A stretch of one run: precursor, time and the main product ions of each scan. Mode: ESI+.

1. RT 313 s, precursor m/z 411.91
[
mz[284.89]=23.78
mz[292.90]=30.18
mz[308.92]=21.34
mz[332.86]=24.08
mz[334.90]=19.81
mz[335.87]=21.95
mz[349.87]=24.08
mz[367.86]=21.34
mz[368.89]=33.23
mz[370.89]=100.00
mz[372.88]=26.22
mz[380.34]=21.03
mz[388.90]=42.07
mz[389.90]=22.56
]

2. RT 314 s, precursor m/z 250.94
[
mz[119.96]=50.83
mz[166.47]=50.83
mz[184.93]=83.06
mz[192.91]=53.37
mz[194.44]=76.27
mz[198.92]=51.71
mz[200.94]=51.71
mz[208.95]=53.37
mz[209.99]=51.71
mz[210.91]=52.54
mz[216.93]=100.00
mz[227.47]=57.62
mz[230.41]=50.83
mz[234.95]=88.13
]

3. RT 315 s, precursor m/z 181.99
[
mz[97.96]=29.59
mz[101.95]=82.13
mz[116.93]=43.87
mz[122.95]=41.85
mz[124.98]=32.15
mz[133.98]=31.13
mz[134.95]=33.15
mz[136.95]=33.15
mz[136.98]=32.64
mz[140.96]=51.51
mz[142.98]=100.00
mz[145.48]=29.08
mz[158.97]=66.85
mz[176.93]=34.18
]

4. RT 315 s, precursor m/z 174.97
[
mz[106.97]=39.87
mz[116.93]=66.26
mz[122.95]=39.26
mz[124.98]=41.72
mz[131.02]=30.05
mz[134.94]=63.82
mz[139.89]=28.83
mz[140.96]=31.91
mz[141.96]=27.00
mz[142.99]=39.87
mz[154.95]=31.91
mz[156.96]=100.00
mz[159.07]=30.05
mz[174.97]=65.04
]

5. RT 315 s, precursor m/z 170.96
[
mz[97.96]=41.55
mz[98.95]=28.56
mz[105.07]=38.96
mz[116.93]=100.00
mz[118.94]=41.55
mz[127.94]=47.41
mz[130.92]=39.60
mz[132.00]=40.92
mz[134.94]=60.40
mz[140.97]=37.67
mz[142.99]=29.22
mz[152.95]=33.11
mz[165.97]=43.51
mz[170.97]=33.11
]

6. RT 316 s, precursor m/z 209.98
[
mz[97.96]=50.34
mz[112.06]=64.36
mz[112.93]=45.46
mz[115.97]=100.00
mz[120.96]=40.55
mz[133.98]=44.75
mz[138.96]=45.46
mz[140.96]=64.36
mz[141.96]=46.85
mz[142.99]=44.07
mz[156.98]=41.26
mz[158.97]=67.14
mz[174.99]=69.92
mz[176.98]=99.32
]

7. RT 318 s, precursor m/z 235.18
[
mz[121.04]=50.78
mz[144.96]=55.37
mz[152.95]=79.25
mz[157.14]=55.37
mz[164.95]=57.71
mz[183.91]=48.46
mz[185.93]=47.68
mz[192.43]=52.29
mz[197.41]=50.00
mz[200.95]=100.00
mz[216.95]=59.23
mz[218.44]=57.71
mz[231.47]=53.08
mz[234.95]=50.00
]

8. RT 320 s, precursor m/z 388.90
[
mz[120.08]=58.40
mz[149.03]=100.00
mz[171.11]=52.20
mz[258.90]=59.28
mz[264.91]=64.60
mz[279.48]=54.88
mz[284.87]=67.24
mz[287.87]=55.76
mz[292.90]=54.88
mz[318.88]=66.36
mz[321.39]=52.20
mz[321.85]=55.76
mz[324.89]=54.88
mz[358.87]=55.76
]

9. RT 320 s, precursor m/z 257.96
[
mz[121.10]=52.59
mz[133.98]=60.01
mz[143.00]=46.66
mz[143.03]=49.63
mz[149.06]=48.88
mz[155.92]=50.39
mz[200.93]=77.78
mz[202.91]=54.05
mz[212.92]=71.09
mz[216.95]=47.41
mz[218.94]=71.09
mz[231.93]=53.32
mz[236.95]=100.00
mz[250.40]=48.14
]

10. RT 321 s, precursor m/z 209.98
[
mz[107.46]=27.32
mz[115.97]=27.73
mz[120.95]=50.00
mz[121.10]=28.56
mz[122.95]=100.00
mz[125.94]=28.56
mz[133.98]=76.07
mz[134.01]=27.32
mz[140.96]=65.14
mz[158.97]=76.90
mz[161.96]=34.03
mz[163.96]=31.52
mz[176.98]=50.83
mz[195.00]=27.73
]

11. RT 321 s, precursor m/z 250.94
[
mz[123.08]=50.39
mz[136.01]=51.12
mz[147.00]=54.05
mz[173.93]=50.39
mz[182.94]=82.96
mz[183.44]=46.66
mz[188.92]=46.66
mz[192.94]=45.92
mz[198.93]=74.07
mz[200.95]=45.92
mz[201.45]=51.86
mz[210.49]=49.63
mz[216.93]=78.52
mz[234.95]=100.00
]

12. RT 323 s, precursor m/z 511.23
[
mz[125.10]=13.77
mz[135.00]=19.84
mz[355.87]=15.43
mz[368.87]=18.74
mz[376.36]=19.56
mz[378.87]=17.63
mz[407.91]=17.91
mz[408.35]=14.88
mz[409.18]=19.84
mz[419.80]=15.98
mz[448.81]=18.46
mz[466.38]=18.18
mz[470.30]=16.53
mz[511.23]=100.00
]

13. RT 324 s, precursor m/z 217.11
[
mz[116.93]=58.50
mz[128.06]=55.91
mz[131.00]=46.61
mz[156.92]=53.37
mz[158.93]=50.83
mz[176.98]=60.16
mz[178.95]=55.08
mz[182.94]=56.79
mz[183.95]=48.32
mz[184.45]=67.77
mz[194.91]=50.83
mz[194.95]=100.00
mz[200.95]=93.21
mz[212.92]=61.04
]

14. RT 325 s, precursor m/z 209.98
[
mz[97.96]=91.36
mz[107.46]=55.42
mz[115.97]=52.54
mz[120.94]=49.63
mz[122.95]=89.94
mz[138.96]=83.45
mz[140.96]=77.69
mz[141.96]=82.03
mz[142.98]=100.00
mz[152.92]=46.75
mz[158.97]=65.48
mz[161.96]=49.63
mz[164.47]=47.49
mz[194.99]=44.60
]

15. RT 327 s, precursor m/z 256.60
[
mz[135.08]=66.65
mz[140.54]=41.67
mz[165.05]=45.24
mz[170.02]=51.81
mz[191.95]=42.26
mz[204.92]=46.44
mz[216.94]=42.85
mz[221.95]=44.04
mz[222.92]=44.04
mz[234.94]=100.00
mz[236.95]=58.35
mz[239.94]=58.35
mz[252.95]=47.61
mz[253.96]=66.06
]

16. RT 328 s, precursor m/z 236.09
[
mz[97.99]=47.07
mz[173.93]=55.86
mz[182.94]=51.46
mz[186.93]=45.58
mz[193.94]=54.39
mz[196.42]=54.39
mz[196.92]=45.58
mz[198.92]=60.30
mz[199.92]=44.85
mz[200.93]=100.00
mz[200.94]=48.54
mz[200.95]=88.96
mz[204.96]=57.37
mz[223.45]=58.84
]

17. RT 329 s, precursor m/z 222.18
[
mz[100.93]=26.34
mz[116.93]=52.69
mz[122.95]=45.97
mz[125.94]=36.60
mz[134.95]=100.00
mz[152.96]=55.37
mz[156.42]=25.90
mz[158.97]=58.50
mz[164.93]=29.03
mz[165.89]=29.47
mz[176.98]=44.65
mz[191.95]=28.12
mz[198.94]=26.34
mz[212.92]=25.44
]

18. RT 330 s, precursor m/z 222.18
[
mz[101.95]=43.95
mz[116.93]=51.51
mz[121.93]=35.35
mz[122.95]=45.46
mz[134.94]=92.43
mz[140.96]=78.27
mz[145.02]=29.81
mz[145.95]=34.84
mz[158.97]=100.00
mz[159.97]=32.84
mz[178.42]=29.81
mz[185.46]=37.89
mz[185.98]=30.30
mz[212.98]=31.32
]

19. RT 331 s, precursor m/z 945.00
[
mz[129.10]=78.83
mz[170.07]=63.54
mz[330.06]=51.75
mz[346.18]=52.94
mz[348.20]=55.30
mz[379.23]=62.36
mz[419.23]=51.75
mz[433.16]=51.75
mz[716.75]=59.99
mz[732.69]=61.17
mz[794.46]=58.81
mz[832.47]=50.57
mz[907.48]=49.39
mz[945.00]=100.00
]

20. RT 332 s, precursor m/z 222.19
[
mz[101.95]=68.55
mz[116.93]=41.50
mz[122.95]=38.99
mz[134.95]=77.34
mz[136.94]=45.29
mz[140.96]=44.65
mz[149.02]=44.65
mz[158.97]=100.00
mz[170.97]=76.12
mz[176.98]=54.10
mz[194.91]=40.26
mz[200.96]=41.50
mz[206.98]=44.65
mz[208.93]=48.44
]

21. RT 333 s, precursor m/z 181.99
[
mz[96.97]=54.30
mz[101.95]=48.27
mz[111.03]=45.68
mz[115.97]=50.88
mz[116.93]=44.82
mz[118.94]=46.56
mz[122.95]=56.05
mz[124.98]=84.47
mz[140.96]=100.00
mz[150.91]=61.23
mz[155.47]=46.56
mz[158.98]=48.27
mz[171.96]=48.27
mz[176.99]=67.24
]

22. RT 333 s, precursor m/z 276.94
[
mz[99.99]=37.57
mz[116.93]=45.85
mz[152.95]=100.00
mz[170.96]=40.77
mz[198.93]=43.95
mz[216.94]=45.21
mz[219.83]=40.14
mz[219.92]=39.50
mz[228.93]=43.31
mz[230.93]=61.13
mz[234.95]=45.21
mz[236.75]=37.57
mz[238.88]=56.69
mz[275.35]=43.31
]

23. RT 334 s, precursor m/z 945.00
[
mz[223.02]=71.11
mz[383.20]=65.09
mz[390.22]=65.09
mz[511.29]=72.34
mz[517.28]=66.28
mz[540.77]=71.11
mz[669.30]=67.51
mz[730.33]=59.07
mz[753.74]=63.87
mz[755.20]=68.70
mz[772.85]=74.72
mz[795.65]=62.68
mz[823.66]=100.00
mz[945.01]=73.53
]

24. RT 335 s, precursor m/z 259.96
[
mz[109.09]=21.45
mz[125.47]=18.48
mz[131.08]=23.44
mz[156.42]=18.81
mz[185.05]=20.13
mz[198.92]=20.46
mz[200.00]=21.45
mz[200.93]=100.00
mz[212.92]=31.03
mz[218.93]=57.42
mz[234.94]=36.96
mz[236.95]=82.86
mz[237.95]=19.14
mz[252.94]=21.78
]

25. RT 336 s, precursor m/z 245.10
[
mz[98.98]=20.13
mz[107.09]=52.98
mz[110.98]=27.25
mz[119.08]=25.88
mz[123.03]=10.41
mz[124.99]=16.49
mz[135.08]=100.00
mz[136.09]=11.00
mz[136.99]=19.46
mz[140.99]=18.19
mz[149.04]=10.66
mz[155.00]=23.44
mz[159.00]=12.70
mz[169.05]=11.25
]

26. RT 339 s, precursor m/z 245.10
[
mz[98.97]=34.74
mz[105.07]=19.95
mz[107.09]=47.24
mz[110.98]=52.49
mz[119.09]=20.42
mz[124.99]=22.85
mz[128.99]=17.91
mz[135.08]=100.00
mz[136.99]=23.13
mz[140.99]=26.51
mz[155.00]=31.08
mz[160.04]=12.01
mz[161.10]=11.81
mz[173.02]=14.33
]

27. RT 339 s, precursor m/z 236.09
[
mz[98.97]=33.98
mz[107.09]=66.99
mz[110.98]=84.62
mz[119.95]=28.10
mz[124.04]=25.81
mz[135.08]=100.00
mz[137.00]=26.15
mz[155.00]=33.33
mz[167.00]=36.28
mz[177.01]=24.51
mz[181.07]=37.26
mz[191.04]=52.64
mz[217.94]=24.18
mz[218.93]=29.74
]

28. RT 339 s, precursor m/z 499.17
[
mz[124.99]=89.94
mz[143.00]=50.00
mz[185.01]=92.53
mz[203.03]=33.62
mz[215.04]=31.88
mz[233.05]=63.77
mz[251.06]=33.06
mz[277.08]=79.59
mz[365.09]=62.06
mz[437.20]=100.00
mz[438.20]=35.06
mz[453.15]=33.91
mz[471.18]=50.00
mz[499.17]=53.76
]

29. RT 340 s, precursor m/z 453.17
[
mz[169.01]=37.43
mz[169.06]=44.14
mz[173.01]=41.89
mz[184.95]=36.30
mz[192.03]=40.77
mz[286.92]=40.23
mz[311.14]=34.64
mz[341.24]=47.49
mz[352.88]=41.89
mz[354.20]=34.64
mz[370.36]=48.61
mz[386.64]=34.08
mz[404.55]=34.64
mz[453.17]=100.00
]

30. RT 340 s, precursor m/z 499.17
[
mz[98.98]=37.06
mz[124.99]=30.18
mz[143.00]=34.42
mz[185.01]=41.65
mz[251.06]=43.29
mz[277.07]=30.18
mz[295.09]=28.52
mz[320.11]=26.22
mz[365.09]=53.12
mz[437.20]=100.00
mz[438.20]=67.87
mz[453.16]=36.72
mz[471.17]=33.45
mz[471.19]=42.94
]

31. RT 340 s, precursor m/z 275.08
[
mz[47.58]=34.11
mz[107.09]=46.53
mz[119.09]=53.47
mz[132.03]=33.18
mz[135.08]=100.00
mz[147.04]=33.64
mz[186.92]=45.17
mz[194.91]=34.11
mz[212.92]=35.94
mz[212.95]=40.09
mz[214.92]=35.47
mz[236.05]=31.79
mz[236.96]=33.64
mz[250.39]=31.35
]

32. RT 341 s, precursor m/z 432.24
[
mz[119.08]=100.00
mz[130.06]=21.14
mz[135.08]=55.57
mz[178.05]=22.58
mz[215.11]=26.51
mz[216.15]=24.01
mz[237.96]=24.38
mz[254.95]=27.25
mz[273.03]=27.59
mz[280.53]=23.30
mz[292.91]=22.22
mz[334.88]=23.66
mz[347.83]=22.22
mz[408.83]=26.51
]

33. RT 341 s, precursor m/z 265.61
[
mz[52.82]=26.39
mz[107.09]=37.50
mz[110.98]=51.03
mz[135.08]=100.00
mz[140.99]=37.50
mz[142.04]=27.08
mz[159.00]=40.97
mz[162.94]=25.68
mz[169.05]=86.82
mz[173.01]=40.97
mz[178.06]=49.66
mz[185.01]=43.75
mz[185.92]=35.06
mz[244.46]=30.91
]

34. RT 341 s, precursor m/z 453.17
[
mz[141.02]=49.12
mz[214.08]=49.12
mz[282.92]=49.12
mz[298.93]=53.52
mz[304.99]=56.15
mz[316.93]=51.76
mz[319.09]=49.12
mz[320.90]=55.27
mz[328.39]=62.30
mz[336.00]=60.55
mz[337.86]=83.35
mz[341.24]=64.89
mz[414.86]=63.13
mz[453.17]=100.00
]

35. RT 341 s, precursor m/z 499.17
[
mz[143.00]=23.07
mz[153.99]=19.65
mz[185.01]=65.82
mz[186.99]=19.65
mz[259.07]=42.16
mz[277.08]=22.51
mz[350.87]=20.51
mz[365.09]=19.65
mz[365.20]=20.51
mz[366.10]=30.76
mz[411.34]=21.94
mz[437.20]=100.00
mz[438.20]=58.98
mz[471.16]=46.14
]

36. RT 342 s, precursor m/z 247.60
[
mz[107.08]=78.22
mz[110.97]=38.21
mz[135.03]=28.56
mz[135.08]=100.00
mz[136.08]=47.14
mz[152.95]=49.29
mz[155.01]=43.58
mz[173.01]=28.93
mz[177.09]=27.49
mz[191.04]=35.72
mz[191.94]=60.01
mz[200.94]=50.00
mz[204.94]=41.80
mz[209.05]=33.94
]

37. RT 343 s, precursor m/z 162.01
[
mz[88.96]=54.35
mz[97.96]=57.47
mz[101.95]=38.57
mz[115.97]=54.35
mz[116.93]=40.94
mz[118.07]=58.25
mz[120.95]=56.69
mz[124.97]=51.17
mz[133.98]=100.00
mz[134.10]=56.69
mz[135.11]=51.95
mz[138.95]=39.38
mz[140.96]=49.61
mz[156.96]=44.87
]

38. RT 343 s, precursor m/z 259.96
[
mz[128.95]=24.52
mz[133.46]=21.07
mz[134.95]=20.75
mz[140.99]=24.22
mz[158.97]=22.64
mz[198.92]=30.20
mz[200.93]=100.00
mz[207.96]=25.46
mz[208.94]=23.90
mz[218.94]=28.61
mz[234.94]=23.27
mz[236.95]=94.04
mz[252.95]=22.96
mz[254.96]=39.31
]

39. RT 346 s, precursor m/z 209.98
[
mz[97.96]=52.44
mz[107.46]=59.67
mz[116.94]=54.83
mz[120.95]=49.19
mz[133.98]=100.00
mz[138.96]=66.11
mz[152.92]=50.83
mz[152.95]=49.19
mz[154.96]=54.05
mz[158.93]=48.39
mz[172.98]=53.22
mz[174.98]=51.61
mz[176.98]=61.28
mz[196.91]=51.61
]

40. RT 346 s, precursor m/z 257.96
[
mz[106.96]=28.98
mz[142.98]=26.05
mz[148.01]=25.63
mz[164.93]=34.45
mz[195.02]=35.72
mz[200.93]=34.86
mz[216.93]=36.96
mz[218.94]=91.60
mz[230.93]=25.22
mz[232.94]=35.72
mz[234.95]=36.96
mz[236.95]=100.00
mz[237.93]=26.05
mz[240.94]=26.05
]

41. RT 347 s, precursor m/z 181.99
[
mz[88.95]=69.48
mz[101.95]=47.36
mz[116.93]=84.23
mz[122.95]=100.00
mz[133.98]=36.84
mz[134.94]=91.06
mz[138.96]=54.74
mz[140.96]=73.14
mz[145.06]=31.57
mz[154.91]=32.64
mz[158.97]=44.21
mz[162.97]=36.30
mz[174.97]=32.64
mz[176.98]=69.48
]

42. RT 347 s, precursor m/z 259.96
[
mz[107.09]=18.85
mz[173.93]=23.33
mz[182.91]=20.45
mz[195.93]=22.36
mz[199.92]=22.68
mz[200.93]=100.00
mz[214.91]=20.13
mz[216.95]=22.05
mz[218.94]=30.66
mz[224.44]=19.81
mz[232.93]=19.49
mz[236.95]=93.60
mz[237.95]=28.12
mz[252.95]=35.13
]

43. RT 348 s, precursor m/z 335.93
[
mz[143.08]=46.02
mz[196.97]=43.65
mz[212.92]=44.43
mz[220.96]=45.24
mz[231.89]=46.02
mz[257.38]=51.61
mz[258.88]=46.02
mz[278.90]=84.13
mz[281.90]=45.24
mz[288.91]=48.41
mz[292.90]=50.00
mz[294.90]=88.87
mz[296.93]=50.78
mz[312.91]=100.00
]

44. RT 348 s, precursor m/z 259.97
[
mz[113.04]=26.93
mz[142.92]=28.32
mz[155.92]=38.82
mz[174.13]=35.62
mz[184.99]=31.96
mz[198.93]=39.72
mz[200.00]=27.39
mz[200.93]=57.52
mz[208.94]=36.08
mz[216.93]=71.68
mz[218.93]=75.34
mz[235.95]=26.49
mz[236.95]=100.00
mz[237.00]=24.66
]

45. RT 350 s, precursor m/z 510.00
[
mz[237.12]=38.09
mz[312.92]=38.09
mz[361.21]=44.21
mz[370.89]=100.00
mz[385.84]=44.90
mz[393.77]=44.90
mz[396.85]=39.45
mz[402.95]=44.21
mz[403.47]=46.95
mz[406.91]=38.77
mz[410.84]=38.77
mz[441.31]=42.19
mz[454.82]=39.45
mz[469.33]=38.77
]

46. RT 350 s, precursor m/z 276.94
[
mz[116.94]=51.22
mz[134.94]=100.00
mz[147.42]=58.54
mz[152.95]=78.03
mz[153.95]=51.22
mz[180.94]=68.31
mz[194.94]=55.27
mz[216.39]=59.33
mz[221.93]=56.93
mz[221.99]=47.97
mz[230.93]=82.13
mz[231.93]=59.33
mz[234.96]=47.97
mz[255.96]=54.49
]

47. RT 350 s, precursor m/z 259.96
[
mz[105.07]=22.42
mz[134.94]=21.35
mz[137.93]=21.70
mz[152.96]=22.06
mz[195.92]=23.49
mz[198.92]=40.58
mz[199.44]=24.56
mz[200.93]=95.75
mz[218.93]=48.75
mz[220.93]=21.70
mz[234.95]=58.74
mz[236.95]=100.00
mz[252.95]=23.84
mz[255.95]=26.68
]

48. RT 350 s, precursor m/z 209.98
[
mz[115.97]=37.38
mz[133.98]=68.95
mz[134.95]=33.69
mz[134.98]=46.85
mz[136.92]=32.64
mz[140.96]=100.00
mz[142.99]=31.57
mz[143.94]=44.73
mz[158.97]=44.73
mz[160.90]=31.57
mz[172.97]=36.30
mz[176.98]=43.68
mz[194.92]=43.16
mz[194.99]=32.64
]

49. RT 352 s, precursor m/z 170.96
[
mz[88.98]=29.86
mz[100.95]=32.08
mz[106.96]=55.22
mz[116.93]=74.61
mz[118.93]=43.29
mz[119.96]=41.04
mz[120.94]=46.26
mz[133.98]=36.57
mz[134.94]=81.35
mz[140.89]=30.59
mz[142.99]=100.00
mz[152.95]=62.70
mz[154.03]=26.12
mz[170.97]=36.57
]

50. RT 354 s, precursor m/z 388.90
[
mz[136.92]=50.83
mz[138.92]=54.93
mz[149.02]=46.73
mz[190.96]=48.36
mz[252.91]=46.73
mz[296.91]=51.66
mz[300.93]=52.44
mz[312.91]=46.73
mz[314.85]=62.30
mz[316.89]=64.75
mz[322.88]=100.00
mz[327.88]=54.10
mz[341.14]=58.20
mz[354.90]=54.93
]

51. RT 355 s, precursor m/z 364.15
[
mz[199.03]=47.66
mz[202.92]=50.78
mz[246.86]=48.44
mz[249.97]=54.69
mz[295.23]=49.22
mz[299.91]=52.34
mz[300.89]=63.28
mz[303.87]=58.59
mz[311.88]=54.69
mz[312.89]=57.03
mz[320.90]=52.34
mz[322.90]=50.78
mz[329.88]=100.00
mz[336.93]=55.47
]

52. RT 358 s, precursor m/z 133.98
[
mz[88.95]=45.26
mz[97.96]=53.37
mz[98.00]=33.79
mz[98.46]=43.24
mz[106.96]=33.79
mz[107.16]=14.87
mz[107.32]=10.81
mz[114.92]=50.00
mz[115.96]=55.42
mz[116.93]=35.13
mz[120.08]=34.45
mz[120.95]=43.92
mz[121.09]=100.00
mz[133.98]=42.58
]

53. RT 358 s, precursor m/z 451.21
[
mz[110.07]=18.13
mz[137.10]=21.14
mz[166.06]=20.24
mz[211.92]=19.34
mz[301.88]=19.64
mz[307.53]=21.14
mz[307.88]=23.86
mz[321.85]=20.24
mz[336.93]=16.92
mz[352.88]=19.93
mz[359.87]=19.93
mz[368.36]=17.82
mz[388.90]=17.22
mz[451.21]=100.00
]

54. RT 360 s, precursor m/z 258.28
[
mz[142.99]=42.41
mz[155.92]=52.54
mz[175.39]=43.68
mz[198.92]=48.73
mz[200.93]=100.00
mz[208.94]=49.37
mz[216.45]=41.77
mz[218.94]=41.14
mz[230.94]=59.47
mz[234.95]=87.35
mz[236.95]=63.92
mz[250.85]=41.14
mz[252.95]=56.35
mz[256.30]=43.68
]

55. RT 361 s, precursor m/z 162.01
[
mz[101.95]=75.20
mz[106.96]=58.11
mz[118.07]=58.98
mz[120.94]=48.71
mz[124.98]=88.04
mz[133.08]=49.56
mz[133.98]=49.56
mz[134.10]=64.94
mz[135.10]=100.00
mz[136.95]=52.98
mz[148.12]=52.98
mz[149.12]=51.27
mz[149.91]=50.44
mz[152.96]=49.56
]

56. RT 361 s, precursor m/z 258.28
[
mz[136.93]=20.76
mz[164.93]=16.74
mz[198.89]=15.84
mz[200.93]=33.72
mz[214.94]=15.41
mz[216.93]=38.84
mz[218.94]=29.25
mz[223.60]=16.08
mz[232.93]=26.56
mz[236.95]=50.00
mz[252.95]=39.72
mz[254.96]=21.42
mz[256.30]=100.00
mz[258.28]=20.09
]

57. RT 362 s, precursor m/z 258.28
[
mz[118.92]=27.20
mz[140.92]=26.78
mz[165.43]=26.37
mz[178.39]=28.44
mz[200.93]=100.00
mz[200.95]=61.08
mz[201.44]=30.96
mz[202.94]=28.88
mz[216.93]=60.25
mz[218.94]=53.96
mz[234.94]=43.92
mz[236.95]=87.84
mz[254.96]=37.23
mz[256.30]=40.16
]

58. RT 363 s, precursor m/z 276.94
[
mz[106.07]=56.74
mz[116.93]=62.16
mz[168.97]=55.86
mz[170.96]=100.00
mz[172.95]=58.54
mz[174.93]=65.77
mz[205.44]=52.25
mz[227.96]=57.67
mz[228.95]=58.54
mz[230.93]=56.74
mz[233.44]=56.74
mz[234.94]=58.54
mz[253.88]=68.46
mz[253.93]=66.65
]

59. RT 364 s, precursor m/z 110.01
[
mz[108.91]=100.00
]

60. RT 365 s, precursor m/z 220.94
[
mz[116.93]=32.79
mz[117.93]=40.99
mz[122.95]=33.62
mz[134.94]=82.76
mz[140.96]=72.12
mz[145.93]=51.66
mz[152.96]=36.06
mz[158.97]=100.00
mz[162.94]=42.63
mz[170.97]=30.32
mz[176.98]=47.53
mz[180.90]=59.03
mz[200.11]=43.43
mz[219.15]=30.32
]

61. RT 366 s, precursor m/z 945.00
[
mz[196.96]=44.59
mz[226.16]=63.04
mz[287.47]=66.33
mz[441.37]=58.73
mz[578.25]=58.73
mz[724.82]=47.84
mz[798.63]=56.52
mz[809.64]=54.36
mz[814.66]=53.26
mz[840.71]=46.74
mz[862.55]=42.40
mz[882.61]=42.40
mz[897.70]=46.74
mz[945.00]=100.00
]

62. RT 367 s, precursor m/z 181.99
[
mz[97.97]=34.16
mz[115.97]=46.34
mz[116.93]=100.00
mz[119.96]=34.77
mz[122.95]=33.54
mz[123.95]=29.88
mz[134.94]=31.71
mz[138.96]=38.40
mz[140.96]=75.59
mz[142.99]=40.84
mz[143.02]=30.49
mz[156.97]=21.95
mz[168.92]=25.61
mz[176.98]=27.44
]

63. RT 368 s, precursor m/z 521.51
[
mz[155.05]=31.35
mz[184.07]=100.00
mz[209.20]=30.81
mz[362.94]=31.35
mz[363.85]=30.81
mz[365.75]=32.42
mz[442.61]=37.30
mz[443.04]=36.77
mz[443.81]=29.20
mz[448.01]=31.88
mz[451.50]=52.98
mz[451.98]=40.55
mz[498.49]=36.21
mz[521.35]=45.95
]

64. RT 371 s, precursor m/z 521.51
[
mz[146.98]=23.50
mz[339.29]=100.00
mz[429.88]=26.93
mz[433.56]=26.93
mz[439.83]=35.03
mz[442.48]=28.20
mz[447.42]=23.93
mz[451.51]=25.63
mz[460.25]=41.02
mz[460.51]=27.34
mz[480.48]=25.22
mz[481.32]=23.93
mz[518.32]=45.73
mz[519.32]=26.49
]

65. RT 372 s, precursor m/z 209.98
[
mz[89.46]=47.75
mz[113.97]=39.99
mz[115.97]=43.87
mz[124.97]=72.90
mz[133.89]=41.28
mz[133.98]=40.65
mz[134.94]=41.28
mz[139.92]=46.46
mz[140.96]=100.00
mz[170.20]=48.39
mz[176.98]=65.19
mz[194.91]=43.87
mz[195.45]=43.87
mz[195.91]=43.87
]

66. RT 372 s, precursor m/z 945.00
[
mz[231.06]=66.16
mz[339.29]=72.31
mz[364.30]=72.31
mz[675.79]=70.79
mz[762.86]=69.23
mz[787.79]=86.19
mz[792.70]=100.00
mz[805.63]=69.23
mz[826.65]=76.93
mz[831.60]=84.60
mz[846.72]=81.56
mz[880.57]=87.71
mz[912.99]=75.38
mz[945.00]=100.00
]

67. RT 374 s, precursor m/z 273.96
[
mz[134.95]=45.53
mz[153.09]=48.51
mz[173.93]=58.20
mz[194.93]=44.78
mz[211.91]=51.51
mz[229.92]=47.75
mz[231.92]=100.00
mz[234.91]=48.51
mz[234.96]=63.43
mz[241.39]=51.51
mz[249.44]=47.02
mz[252.96]=53.71
mz[256.89]=43.29
mz[269.92]=46.26
]

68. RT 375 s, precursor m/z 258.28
[
mz[112.99]=27.88
mz[120.05]=37.01
mz[132.94]=27.88
mz[136.93]=44.70
mz[146.91]=32.20
mz[182.93]=32.20
mz[191.94]=37.01
mz[194.91]=44.70
mz[198.92]=43.26
mz[216.93]=30.30
mz[218.94]=46.14
mz[234.94]=37.99
mz[236.95]=100.00
mz[252.95]=32.20
]

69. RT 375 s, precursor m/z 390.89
[
mz[113.06]=44.75
mz[128.05]=55.96
mz[149.02]=53.12
mz[150.03]=43.36
mz[276.89]=100.00
mz[278.95]=56.64
mz[281.90]=43.36
mz[291.93]=48.95
mz[323.89]=53.12
mz[328.88]=41.97
mz[352.88]=43.36
mz[356.48]=42.65
mz[359.86]=41.97
mz[370.88]=76.90
]

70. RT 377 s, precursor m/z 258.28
[
mz[147.04]=33.64
mz[158.93]=48.07
mz[182.94]=30.76
mz[194.91]=41.82
mz[198.92]=51.90
mz[199.92]=47.12
mz[200.92]=100.00
mz[206.87]=33.18
mz[216.93]=75.49
mz[218.94]=77.39
mz[234.95]=41.82
mz[236.95]=39.43
mz[239.76]=32.20
mz[252.96]=33.64
]

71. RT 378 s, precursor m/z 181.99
[
mz[88.95]=43.43
mz[91.05]=39.48
mz[97.96]=37.50
mz[101.95]=46.04
mz[106.96]=38.82
mz[107.09]=38.82
mz[119.09]=44.73
mz[122.95]=100.00
mz[133.98]=48.02
mz[134.95]=40.80
mz[140.00]=39.48
mz[141.94]=42.11
mz[152.95]=40.14
mz[176.98]=57.23
]

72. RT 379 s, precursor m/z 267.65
[
mz[112.99]=50.34
mz[129.52]=44.21
mz[133.52]=41.50
mz[138.53]=100.00
mz[147.54]=49.00
mz[155.05]=43.55
mz[156.95]=44.90
mz[157.54]=46.26
mz[162.95]=42.87
mz[180.96]=43.55
mz[212.92]=98.63
mz[222.43]=44.21
mz[229.08]=44.90
mz[231.93]=57.13
]

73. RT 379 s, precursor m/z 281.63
[
mz[125.00]=47.95
mz[130.03]=53.42
mz[136.93]=72.61
mz[154.94]=100.00
mz[172.95]=45.21
mz[184.07]=46.58
mz[188.10]=47.27
mz[210.97]=64.40
mz[222.18]=51.37
mz[223.94]=50.68
mz[234.91]=63.72
mz[240.10]=64.40
mz[260.91]=48.63
mz[268.42]=58.89
]

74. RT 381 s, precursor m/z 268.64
[
mz[98.98]=50.44
mz[134.94]=100.00
mz[182.93]=55.47
mz[184.08]=54.64
mz[184.40]=64.70
mz[188.93]=49.58
mz[200.94]=50.44
mz[201.95]=51.27
mz[210.93]=62.21
mz[213.93]=50.44
mz[224.91]=68.90
mz[232.95]=60.50
mz[239.94]=49.58
mz[242.44]=51.27
]

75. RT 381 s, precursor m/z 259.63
[
mz[136.93]=60.64
mz[146.96]=35.52
mz[154.94]=54.10
mz[199.90]=37.16
mz[212.92]=40.99
mz[213.04]=42.63
mz[216.93]=36.62
mz[217.93]=35.52
mz[218.94]=65.04
mz[234.94]=90.19
mz[234.96]=55.76
mz[236.95]=100.00
mz[241.95]=37.70
mz[254.97]=79.79
]

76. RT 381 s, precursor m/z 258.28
[
mz[118.92]=46.97
mz[136.93]=87.94
mz[154.94]=38.79
mz[172.95]=30.62
mz[198.92]=30.62
mz[199.92]=51.27
mz[200.92]=81.05
mz[200.95]=32.76
mz[216.93]=68.55
mz[218.94]=32.76
mz[234.94]=37.06
mz[236.95]=100.00
mz[252.94]=31.88
mz[254.96]=41.82
]

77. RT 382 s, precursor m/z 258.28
[
mz[118.92]=36.57
mz[194.91]=41.41
mz[198.92]=36.13
mz[200.93]=53.76
mz[216.93]=41.41
mz[217.93]=29.96
mz[218.94]=57.71
mz[220.94]=28.20
mz[222.95]=30.40
mz[230.93]=52.88
mz[234.94]=100.00
mz[236.95]=58.59
mz[252.95]=43.16
mz[254.96]=71.39
]

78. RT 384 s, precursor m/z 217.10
[
mz[136.01]=45.09
mz[136.92]=48.36
mz[138.15]=48.36
mz[140.97]=50.83
mz[171.96]=54.10
mz[175.90]=51.66
mz[179.96]=59.81
mz[191.95]=55.76
mz[197.99]=53.27
mz[200.01]=51.66
mz[200.95]=100.00
mz[201.95]=45.90
mz[202.95]=50.83
mz[217.11]=59.03
]

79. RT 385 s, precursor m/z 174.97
[
mz[95.05]=31.79
mz[101.95]=39.06
mz[101.99]=35.11
mz[106.97]=47.68
mz[116.93]=32.45
mz[122.95]=37.74
mz[124.97]=43.04
mz[128.96]=41.72
mz[134.94]=39.75
mz[138.95]=100.00
mz[139.96]=59.62
mz[156.96]=86.08
mz[168.92]=31.79
mz[174.97]=56.30
]

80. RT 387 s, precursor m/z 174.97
[
mz[105.04]=37.96
mz[114.92]=31.93
mz[116.93]=30.13
mz[120.94]=31.32
mz[122.95]=43.97
mz[134.95]=31.32
mz[136.95]=34.94
mz[138.95]=72.27
mz[139.95]=45.19
mz[146.10]=23.50
mz[156.96]=100.00
mz[157.96]=38.55
mz[161.96]=40.97
mz[174.97]=52.39
]

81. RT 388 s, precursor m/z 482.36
[
mz[104.11]=100.00
mz[111.12]=25.85
mz[125.00]=29.76
mz[149.13]=29.27
mz[149.17]=36.60
mz[152.15]=25.85
mz[184.07]=92.68
mz[276.90]=25.85
mz[312.21]=30.74
mz[328.39]=28.78
mz[341.25]=31.71
mz[364.84]=25.37
mz[394.87]=29.27
mz[427.84]=27.32
]

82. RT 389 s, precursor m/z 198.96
[
mz[116.94]=19.18
mz[120.95]=24.04
mz[122.95]=54.49
mz[134.94]=44.75
mz[138.95]=87.99
mz[139.95]=28.39
mz[140.96]=100.00
mz[152.95]=16.88
mz[156.96]=75.44
mz[158.97]=93.85
mz[174.97]=58.06
mz[175.98]=19.95
mz[176.98]=98.73
mz[195.00]=19.95
]

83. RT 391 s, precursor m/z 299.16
[
mz[125.00]=47.27
mz[140.92]=49.10
mz[149.06]=46.36
mz[158.93]=47.27
mz[162.95]=56.35
mz[194.91]=71.83
mz[232.92]=48.19
mz[248.94]=100.00
mz[250.87]=48.19
mz[252.95]=63.62
mz[254.90]=45.46
mz[254.94]=50.93
mz[290.90]=54.54
mz[296.91]=57.28
]

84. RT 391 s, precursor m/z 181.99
[
mz[97.96]=48.14
mz[101.95]=63.87
mz[106.96]=49.07
mz[115.97]=41.67
mz[122.95]=41.67
mz[122.96]=58.35
mz[134.94]=99.07
mz[138.97]=65.72
mz[140.96]=52.78
mz[142.96]=45.36
mz[152.95]=42.60
mz[153.95]=44.43
mz[154.96]=60.21
mz[176.98]=100.00
]

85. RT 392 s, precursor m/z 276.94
[
mz[99.99]=100.00
mz[152.95]=52.64
mz[159.09]=48.12
mz[170.96]=60.16
mz[194.93]=74.41
mz[212.86]=46.61
mz[212.95]=57.13
mz[213.92]=48.12
mz[218.92]=48.88
mz[230.93]=77.44
mz[231.93]=62.40
mz[234.46]=49.63
mz[234.92]=51.12
mz[237.95]=54.88
]

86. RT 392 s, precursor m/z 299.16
[
mz[111.12]=48.02
mz[112.07]=44.87
mz[146.54]=46.46
mz[158.92]=66.94
mz[164.93]=44.87
mz[185.05]=46.46
mz[194.95]=43.31
mz[212.92]=81.88
mz[214.92]=100.00
mz[220.04]=46.46
mz[229.93]=44.09
mz[230.93]=55.13
mz[240.42]=62.21
mz[243.45]=52.73
]

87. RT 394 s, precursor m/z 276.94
[
mz[134.94]=100.00
mz[152.96]=50.44
mz[162.94]=44.43
mz[164.93]=47.00
mz[167.44]=52.98
mz[188.93]=55.57
mz[190.95]=52.15
mz[195.40]=64.11
mz[198.92]=49.56
mz[206.89]=50.44
mz[216.94]=72.66
mz[222.93]=50.44
mz[229.05]=52.15
mz[248.94]=93.99
]

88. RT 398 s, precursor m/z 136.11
[
mz[45.74]=38.75
mz[87.38]=5.40
mz[88.95]=59.47
mz[98.96]=45.04
mz[106.07]=47.75
mz[107.06]=52.25
mz[115.97]=54.05
mz[116.93]=32.42
mz[118.39]=16.21
mz[120.08]=57.67
mz[121.09]=100.00
mz[124.14]=11.71
mz[125.69]=18.92
mz[136.11]=54.93
]

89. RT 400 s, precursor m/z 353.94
[
mz[194.91]=100.00
mz[212.92]=85.35
mz[232.95]=46.56
mz[248.94]=46.56
mz[256.91]=56.88
mz[258.88]=79.30
mz[269.92]=50.00
mz[274.90]=56.05
mz[284.91]=48.27
mz[292.98]=47.41
mz[293.18]=46.56
mz[294.91]=92.24
mz[295.90]=46.56
mz[312.42]=47.41
]

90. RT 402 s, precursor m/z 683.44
[
mz[407.29]=8.70
mz[438.20]=8.11
mz[477.21]=9.09
mz[482.83]=8.30
mz[497.11]=8.30
mz[500.37]=8.89
mz[520.84]=8.70
mz[556.82]=11.86
mz[570.82]=8.50
mz[583.27]=10.47
mz[596.75]=8.11
mz[619.32]=7.90
mz[679.94]=11.46
mz[683.44]=100.00
]

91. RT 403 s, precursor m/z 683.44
[
mz[104.08]=18.53
mz[283.04]=19.58
mz[294.25]=18.18
mz[348.84]=21.68
mz[502.77]=29.03
mz[522.26]=22.38
mz[542.78]=22.38
mz[546.80]=24.48
mz[571.86]=18.18
mz[571.97]=19.23
mz[622.05]=20.98
mz[633.75]=18.88
mz[683.38]=17.48
mz[683.44]=100.00
]

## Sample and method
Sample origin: Homo sapiens
Acquired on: maXis
Study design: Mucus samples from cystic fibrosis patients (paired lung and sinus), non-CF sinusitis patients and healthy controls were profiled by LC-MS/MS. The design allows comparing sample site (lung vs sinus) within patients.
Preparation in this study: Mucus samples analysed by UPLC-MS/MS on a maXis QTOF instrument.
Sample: material: lung mucus (sputum)
Data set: CF sinusitis samples
